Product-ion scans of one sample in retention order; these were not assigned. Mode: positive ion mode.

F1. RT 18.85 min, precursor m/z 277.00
m/z	norm. int.
135.9260	100.0
139.0075	83.1
235.1731	56.4
152.0582	30.2
113.0601	19.5
127.8652	13.9
159.0461	7.7
118.9621	6.7

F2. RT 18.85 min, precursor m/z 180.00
m/z	norm. int.
73.0297	100.0
138.0920	91.7
59.9315	60.4
51.9392	28.1

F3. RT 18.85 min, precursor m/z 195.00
m/z	norm. int.
167.0693	100.0
95.0479	82.0
77.0384	69.9
121.0279	56.8
149.0573	51.2
93.0350	11.4
123.0781	10.3
137.0936	9.9
65.0371	9.7
163.0733	8.7

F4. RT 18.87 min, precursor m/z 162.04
m/z	norm. int.
73.0285	100.0
116.0699	62.1
98.9596	26.5
70.0670	13.0
57.9330	6.8
79.0522	5.9
58.9438	5.1
115.9611	4.8
99.9698	4.4
146.0958	2.7

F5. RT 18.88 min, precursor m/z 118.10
m/z	norm. int.
58.0652	100.0
59.0725	23.3
61.9270	17.2
76.9322	16.1
72.9369	13.2
59.9296	12.0
89.9359	6.4
71.9281	5.7
57.9338	5.1
55.9337	3.0

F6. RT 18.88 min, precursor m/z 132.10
m/z	norm. int.
62.9287	100.0
103.9539	21.9
90.9050	11.0
61.9265	7.6
90.8988	4.8
72.9363	3.2
87.9524	2.4

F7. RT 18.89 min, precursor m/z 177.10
m/z	norm. int.
135.9268	100.0
94.8972	87.2
57.9341	81.7
149.0196	72.9
117.9597	46.8
88.9519	35.5
65.0371	31.8
116.9537	31.1
148.9715	29.1
104.9473	25.7

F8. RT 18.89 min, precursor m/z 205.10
m/z	norm. int.
145.9762	100.0
123.0801	57.6
77.0408	26.0
55.9469	25.9
135.1154	23.0
67.0516	16.2
81.0718	13.3
149.0178	9.0
54.9343	3.7

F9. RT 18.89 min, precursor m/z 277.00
m/z	norm. int.
57.9306	100.0
94.8979	85.3

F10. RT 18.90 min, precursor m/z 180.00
m/z	norm. int.
136.0852	100.0
108.0833	89.1
122.0951	71.0
77.0371	56.4
120.9522	47.1
60.9393	16.7

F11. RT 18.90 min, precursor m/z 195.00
m/z	norm. int.
121.0272	100.0
95.0480	84.2
167.0681	77.7
149.0570	58.1
77.0392	51.3
163.0738	19.7
65.0367	10.7
51.0236	9.4
139.0350	7.8
135.1130	7.7

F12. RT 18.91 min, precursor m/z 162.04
m/z	norm. int.
73.0277	100.0
116.0683	36.6
70.0640	14.0
98.9630	7.8
131.0692	7.2
57.9365	4.2
73.9526	4.1
146.0970	3.8
132.0796	3.6
99.9651	3.1

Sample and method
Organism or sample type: Mus musculus
Instrument: ABI Sciex 5600 TripleTOF
Preparation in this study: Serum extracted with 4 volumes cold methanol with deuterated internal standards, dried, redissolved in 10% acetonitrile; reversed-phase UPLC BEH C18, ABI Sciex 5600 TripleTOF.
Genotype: wild type
Material: serum
Treatment: none (chow diet)
Sample: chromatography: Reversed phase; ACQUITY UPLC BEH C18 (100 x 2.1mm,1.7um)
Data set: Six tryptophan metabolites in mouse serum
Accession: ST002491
